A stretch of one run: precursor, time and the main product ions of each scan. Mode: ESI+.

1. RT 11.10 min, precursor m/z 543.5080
| m/z | rel. int. |
|---|---|
| 117.048 | 20 |
| 135.004 | 24 |
| 200.951 | 26 |
| 201.072 | 22 |
| 211.146 | 23 |
| 213.121 | 20 |
| 256.261 | 27 |
| 283.259 | 21 |
| 285.291 | 20 |
| 311.297 | 53 |
| 312.294 | 34 |
| 350.823 | 24 |
| 485.359 | 23 |
| 540.513 | 22 |
| 541.434 | 20 |
| 541.488 | 25 |
| 541.534 | 21 |
| 543.513 | 100 |

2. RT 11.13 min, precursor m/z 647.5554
| m/z | rel. int. |
|---|---|
| 137.008 | 13 |
| 174.940 | 17 |
| 205.080 | 15 |
| 226.948 | 23 |
| 243.942 | 17 |
| 294.943 | 14 |
| 319.274 | 13 |
| 321.167 | 12 |
| 354.374 | 14 |
| 374.300 | 12 |
| 439.196 | 14 |
| 474.430 | 12 |
| 503.285 | 13 |
| 506.475 | 13 |
| 612.403 | 16 |
| 644.518 | 15 |
| 644.582 | 17 |
| 647.554 | 100 |

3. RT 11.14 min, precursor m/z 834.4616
| m/z | rel. int. |
|---|---|
| 128.115 | 12 |
| 226.950 | 39 |
| 329.201 | 13 |
| 362.923 | 56 |
| 363.103 | 14 |
| 409.266 | 15 |
| 430.912 | 100 |
| 498.900 | 17 |
| 566.875 | 17 |
| 627.492 | 12 |
| 686.430 | 12 |
| 705.472 | 12 |
| 766.472 | 80 |
| 767.477 | 29 |
| 768.519 | 15 |
| 831.593 | 25 |
| 831.650 | 14 |
| 832.594 | 41 |

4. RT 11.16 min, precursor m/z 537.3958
| m/z | rel. int. |
|---|---|
| 135.117 | 70 |
| 177.085 | 62 |
| 200.145 | 55 |
| 200.954 | 63 |
| 230.959 | 61 |
| 242.926 | 79 |
| 256.264 | 89 |
| 265.954 | 55 |
| 283.262 | 70 |
| 284.301 | 77 |
| 374.431 | 59 |
| 457.298 | 65 |
| 477.337 | 52 |
| 510.822 | 54 |
| 534.392 | 52 |
| 534.833 | 58 |
| 535.344 | 69 |
| 537.395 | 100 |

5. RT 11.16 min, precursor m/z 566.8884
| m/z | rel. int. |
|---|---|
| 158.964 | 26 |
| 158.993 | 7 |
| 174.877 | 5 |
| 226.950 | 100 |
| 227.954 | 5 |
| 230.929 | 6 |
| 283.261 | 7 |
| 284.298 | 9 |
| 285.126 | 6 |
| 285.298 | 5 |
| 311.296 | 10 |
| 314.293 | 5 |
| 352.385 | 5 |
| 466.295 | 6 |
| 474.873 | 5 |
| 564.370 | 5 |
| 564.428 | 15 |
| 565.117 | 5 |

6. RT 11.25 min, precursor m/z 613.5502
| m/z | rel. int. |
|---|---|
| 135.001 | 31 |
| 137.054 | 25 |
| 158.965 | 37 |
| 165.086 | 26 |
| 167.065 | 27 |
| 204.983 | 29 |
| 238.047 | 25 |
| 240.061 | 27 |
| 311.297 | 28 |
| 342.295 | 26 |
| 371.423 | 34 |
| 457.056 | 33 |
| 527.541 | 27 |
| 582.603 | 26 |
| 610.574 | 27 |
| 611.347 | 32 |
| 611.526 | 50 |
| 613.551 | 100 |

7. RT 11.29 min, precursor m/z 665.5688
| m/z | rel. int. |
|---|---|
| 94.080 | 53 |
| 139.071 | 59 |
| 208.148 | 71 |
| 226.958 | 91 |
| 283.256 | 50 |
| 294.939 | 54 |
| 325.046 | 59 |
| 356.350 | 54 |
| 362.926 | 100 |
| 409.254 | 66 |
| 430.921 | 57 |
| 553.321 | 60 |
| 662.539 | 66 |
| 662.593 | 68 |
| 663.454 | 83 |
| 663.512 | 56 |
| 663.619 | 80 |
| 665.565 | 57 |

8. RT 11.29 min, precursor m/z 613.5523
| m/z | rel. int. |
|---|---|
| 165.078 | 23 |
| 165.099 | 23 |
| 205.043 | 27 |
| 215.100 | 24 |
| 246.223 | 24 |
| 270.972 | 27 |
| 277.169 | 28 |
| 297.273 | 24 |
| 305.254 | 24 |
| 311.305 | 46 |
| 312.353 | 24 |
| 403.309 | 24 |
| 533.202 | 28 |
| 543.512 | 28 |
| 549.446 | 25 |
| 582.320 | 25 |
| 611.546 | 40 |
| 613.549 | 100 |

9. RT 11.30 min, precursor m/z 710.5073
| m/z | rel. int. |
|---|---|
| 164.010 | 48 |
| 165.015 | 40 |
| 184.074 | 78 |
| 226.952 | 100 |
| 333.270 | 48 |
| 337.275 | 52 |
| 370.194 | 41 |
| 438.184 | 41 |
| 447.913 | 44 |
| 553.363 | 57 |
| 571.494 | 41 |
| 647.550 | 78 |
| 655.468 | 57 |
| 663.439 | 56 |
| 664.466 | 42 |
| 665.430 | 44 |
| 667.469 | 71 |
| 669.455 | 55 |

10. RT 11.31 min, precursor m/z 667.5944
| m/z | rel. int. |
|---|---|
| 147.088 | 28 |
| 226.951 | 93 |
| 227.956 | 24 |
| 264.719 | 32 |
| 283.260 | 27 |
| 299.179 | 22 |
| 311.297 | 27 |
| 328.321 | 23 |
| 362.924 | 29 |
| 362.951 | 32 |
| 382.362 | 29 |
| 402.267 | 39 |
| 408.333 | 23 |
| 430.912 | 24 |
| 604.593 | 23 |
| 637.326 | 23 |
| 665.569 | 86 |
| 667.592 | 100 |

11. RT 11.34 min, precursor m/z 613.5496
| m/z | rel. int. |
|---|---|
| 153.057 | 40 |
| 158.965 | 29 |
| 197.127 | 35 |
| 230.923 | 23 |
| 275.272 | 31 |
| 311.296 | 49 |
| 312.192 | 25 |
| 341.306 | 33 |
| 366.895 | 24 |
| 435.241 | 23 |
| 459.411 | 28 |
| 515.952 | 23 |
| 559.444 | 30 |
| 575.568 | 23 |
| 610.358 | 28 |
| 611.530 | 34 |
| 611.897 | 34 |
| 613.547 | 100 |

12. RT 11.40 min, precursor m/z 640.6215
| m/z | rel. int. |
|---|---|
| 121.024 | 12 |
| 122.100 | 9 |
| 264.325 | 10 |
| 285.133 | 9 |
| 301.218 | 9 |
| 311.292 | 28 |
| 312.301 | 25 |
| 312.336 | 22 |
| 356.351 | 22 |
| 357.358 | 24 |
| 370.164 | 9 |
| 370.190 | 10 |
| 391.301 | 16 |
| 439.151 | 12 |
| 556.550 | 10 |
| 569.310 | 11 |
| 615.839 | 10 |
| 640.620 | 100 |

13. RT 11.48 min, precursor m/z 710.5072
| m/z | rel. int. |
|---|---|
| 137.061 | 38 |
| 164.008 | 76 |
| 165.027 | 44 |
| 205.154 | 37 |
| 242.927 | 46 |
| 243.941 | 42 |
| 271.313 | 45 |
| 337.272 | 66 |
| 406.270 | 37 |
| 547.562 | 43 |
| 607.385 | 49 |
| 655.459 | 46 |
| 655.494 | 46 |
| 667.462 | 100 |
| 668.420 | 38 |
| 670.489 | 43 |
| 707.623 | 38 |
| 708.549 | 38 |

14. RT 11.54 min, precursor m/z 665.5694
| m/z | rel. int. |
|---|---|
| 113.096 | 34 |
| 158.963 | 36 |
| 171.120 | 21 |
| 216.918 | 28 |
| 226.948 | 100 |
| 258.914 | 32 |
| 294.941 | 33 |
| 311.291 | 35 |
| 362.926 | 24 |
| 430.267 | 23 |
| 430.914 | 45 |
| 440.230 | 20 |
| 601.535 | 27 |
| 607.383 | 24 |
| 636.352 | 20 |
| 652.357 | 23 |
| 663.571 | 21 |
| 665.576 | 72 |

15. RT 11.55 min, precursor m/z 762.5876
| m/z | rel. int. |
|---|---|
| 111.129 | 25 |
| 158.962 | 28 |
| 184.070 | 100 |
| 184.101 | 30 |
| 205.123 | 24 |
| 216.924 | 26 |
| 226.949 | 49 |
| 227.947 | 32 |
| 352.897 | 25 |
| 362.924 | 25 |
| 420.879 | 33 |
| 432.217 | 24 |
| 447.909 | 30 |
| 605.546 | 28 |
| 607.403 | 25 |
| 759.651 | 24 |
| 760.526 | 24 |
| 762.588 | 60 |

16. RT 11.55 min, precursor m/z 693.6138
| m/z | rel. int. |
|---|---|
| 115.087 | 55 |
| 123.049 | 45 |
| 184.076 | 100 |
| 185.069 | 34 |
| 207.122 | 41 |
| 216.920 | 86 |
| 226.949 | 59 |
| 283.255 | 37 |
| 301.216 | 40 |
| 333.324 | 48 |
| 353.054 | 37 |
| 362.924 | 38 |
| 380.338 | 74 |
| 397.334 | 52 |
| 408.261 | 41 |
| 415.344 | 45 |
| 640.760 | 39 |
| 693.609 | 55 |

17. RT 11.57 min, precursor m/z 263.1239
| m/z | rel. int. |
|---|---|
| 183.826 | 31 |
| 219.854 | 33 |
| 220.900 | 8 |
| 220.962 | 11 |
| 229.850 | 100 |
| 261.133 | 34 |

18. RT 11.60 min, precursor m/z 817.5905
| m/z | rel. int. |
|---|---|
| 109.105 | 47 |
| 121.102 | 46 |
| 135.115 | 41 |
| 158.966 | 72 |
| 205.117 | 40 |
| 267.172 | 46 |
| 272.166 | 42 |
| 287.182 | 47 |
| 294.949 | 42 |
| 331.236 | 39 |
| 362.925 | 100 |
| 434.884 | 51 |
| 440.342 | 38 |
| 462.412 | 46 |
| 481.331 | 39 |
| 666.592 | 37 |
| 759.509 | 51 |
| 817.591 | 53 |

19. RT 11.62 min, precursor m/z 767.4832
| m/z | rel. int. |
|---|---|
| 108.079 | 9 |
| 158.959 | 13 |
| 184.071 | 83 |
| 185.071 | 7 |
| 226.951 | 100 |
| 294.940 | 18 |
| 362.926 | 61 |
| 363.929 | 8 |
| 428.965 | 8 |
| 430.910 | 28 |
| 430.974 | 8 |
| 498.886 | 8 |
| 563.497 | 8 |
| 634.884 | 11 |
| 763.585 | 11 |
| 765.523 | 8 |
| 765.574 | 10 |
| 767.480 | 23 |

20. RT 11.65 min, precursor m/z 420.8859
| m/z | rel. int. |
|---|---|
| 158.965 | 78 |
| 216.916 | 100 |
| 217.083 | 64 |
| 218.086 | 91 |
| 226.948 | 90 |
| 230.926 | 69 |
| 235.128 | 63 |
| 293.182 | 85 |
| 312.322 | 69 |
| 331.294 | 61 |
| 351.135 | 76 |
| 353.268 | 69 |
| 353.981 | 93 |
| 362.292 | 73 |
| 401.302 | 63 |
| 419.280 | 95 |
| 419.314 | 73 |
| 419.350 | 69 |

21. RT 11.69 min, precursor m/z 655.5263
| m/z | rel. int. |
|---|---|
| 97.104 | 46 |
| 135.119 | 36 |
| 158.965 | 53 |
| 166.053 | 36 |
| 203.062 | 36 |
| 226.946 | 42 |
| 228.957 | 35 |
| 244.973 | 39 |
| 283.267 | 38 |
| 317.754 | 32 |
| 376.257 | 38 |
| 383.183 | 35 |
| 391.289 | 36 |
| 465.230 | 36 |
| 543.516 | 31 |
| 589.488 | 44 |
| 651.503 | 48 |
| 655.528 | 100 |

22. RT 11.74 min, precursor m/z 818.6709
| m/z | rel. int. |
|---|---|
| 135.112 | 26 |
| 184.072 | 34 |
| 216.918 | 30 |
| 263.174 | 26 |
| 264.273 | 35 |
| 267.139 | 28 |
| 270.978 | 30 |
| 344.245 | 24 |
| 430.754 | 29 |
| 547.395 | 25 |
| 620.651 | 31 |
| 638.619 | 53 |
| 639.608 | 30 |
| 656.619 | 100 |
| 657.619 | 40 |
| 755.567 | 25 |
| 815.051 | 28 |
| 816.631 | 27 |

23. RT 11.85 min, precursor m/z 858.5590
| m/z | rel. int. |
|---|---|
| 173.143 | 38 |
| 226.951 | 100 |
| 226.978 | 38 |
| 311.928 | 46 |
| 362.913 | 39 |
| 406.980 | 39 |
| 432.267 | 46 |
| 434.897 | 36 |
| 446.889 | 45 |
| 447.313 | 45 |
| 447.894 | 58 |
| 498.895 | 56 |
| 532.372 | 37 |
| 583.886 | 36 |
| 676.737 | 36 |
| 725.497 | 36 |
| 790.571 | 48 |
| 792.572 | 55 |

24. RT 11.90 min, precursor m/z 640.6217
| m/z | rel. int. |
|---|---|
| 171.013 | 11 |
| 171.037 | 14 |
| 179.106 | 11 |
| 190.976 | 11 |
| 210.087 | 12 |
| 226.947 | 18 |
| 256.265 | 11 |
| 311.298 | 38 |
| 312.297 | 18 |
| 312.317 | 19 |
| 326.329 | 11 |
| 330.340 | 11 |
| 339.330 | 15 |
| 357.373 | 14 |
| 383.340 | 10 |
| 553.828 | 11 |
| 638.619 | 12 |
| 640.626 | 100 |

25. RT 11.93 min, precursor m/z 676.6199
| m/z | rel. int. |
|---|---|
| 123.091 | 25 |
| 157.127 | 30 |
| 175.043 | 32 |
| 197.079 | 27 |
| 223.108 | 25 |
| 270.974 | 37 |
| 336.928 | 25 |
| 431.912 | 23 |
| 447.901 | 25 |
| 466.227 | 25 |
| 498.919 | 29 |
| 524.570 | 25 |
| 542.947 | 26 |
| 602.346 | 26 |
| 607.449 | 27 |
| 663.452 | 23 |
| 674.564 | 40 |
| 676.623 | 100 |

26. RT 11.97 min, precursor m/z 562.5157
| m/z | rel. int. |
|---|---|
| 52.065 | 11 |
| 90.977 | 11 |
| 140.141 | 9 |
| 158.965 | 52 |
| 159.115 | 12 |
| 175.022 | 13 |
| 196.881 | 9 |
| 199.111 | 9 |
| 226.951 | 100 |
| 294.944 | 10 |
| 295.233 | 10 |
| 359.213 | 9 |
| 407.237 | 10 |
| 553.747 | 10 |
| 559.396 | 11 |
| 559.496 | 9 |
| 560.535 | 10 |
| 562.517 | 30 |

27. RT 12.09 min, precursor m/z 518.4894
| m/z | rel. int. |
|---|---|
| 107.969 | 25 |
| 141.167 | 19 |
| 158.965 | 30 |
| 188.985 | 23 |
| 191.105 | 24 |
| 208.949 | 22 |
| 226.953 | 17 |
| 247.089 | 21 |
| 322.898 | 21 |
| 387.161 | 18 |
| 395.138 | 25 |
| 422.845 | 18 |
| 430.234 | 18 |
| 504.455 | 20 |
| 513.086 | 22 |
| 515.409 | 24 |
| 515.446 | 19 |
| 518.494 | 100 |

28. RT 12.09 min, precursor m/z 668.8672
| m/z | rel. int. |
|---|---|
| 130.124 | 37 |
| 226.948 | 94 |
| 309.250 | 33 |
| 362.916 | 59 |
| 363.926 | 32 |
| 370.316 | 36 |
| 395.103 | 31 |
| 397.129 | 37 |
| 430.912 | 51 |
| 465.214 | 38 |
| 466.205 | 31 |
| 492.443 | 43 |
| 532.417 | 33 |
| 566.909 | 44 |
| 572.331 | 36 |
| 665.562 | 52 |
| 666.571 | 73 |
| 666.639 | 100 |

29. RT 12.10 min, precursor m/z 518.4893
| m/z | rel. int. |
|---|---|
| 120.986 | 17 |
| 135.043 | 16 |
| 158.966 | 39 |
| 226.952 | 20 |
| 236.962 | 15 |
| 243.932 | 13 |
| 279.199 | 14 |
| 385.160 | 15 |
| 392.289 | 12 |
| 442.901 | 17 |
| 450.244 | 17 |
| 459.372 | 15 |
| 465.381 | 14 |
| 511.502 | 12 |
| 515.364 | 17 |
| 516.358 | 13 |
| 516.774 | 17 |
| 518.489 | 100 |

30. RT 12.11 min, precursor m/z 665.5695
| m/z | rel. int. |
|---|---|
| 125.107 | 21 |
| 137.010 | 24 |
| 158.955 | 25 |
| 226.951 | 100 |
| 283.262 | 37 |
| 352.901 | 21 |
| 362.926 | 20 |
| 401.330 | 20 |
| 401.932 | 24 |
| 407.305 | 31 |
| 430.911 | 29 |
| 495.285 | 27 |
| 557.836 | 25 |
| 648.664 | 22 |
| 662.601 | 35 |
| 663.610 | 27 |
| 663.960 | 20 |
| 665.570 | 56 |

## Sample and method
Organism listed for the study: Bryozoan and Tunicates
MS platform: maXis
Study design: Extracts of bryozoan and tunicate invertebrates from a reef were profiled by UPLC-MS/MS for molecular networking.
Preparation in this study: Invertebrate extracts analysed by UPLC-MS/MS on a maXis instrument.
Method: UPLC-MS/MS, maXis
Material: invertebrate extract (bryozoan or tunicate)
Dataset: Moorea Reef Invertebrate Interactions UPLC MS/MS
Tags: SILAC, Yeast
Accession: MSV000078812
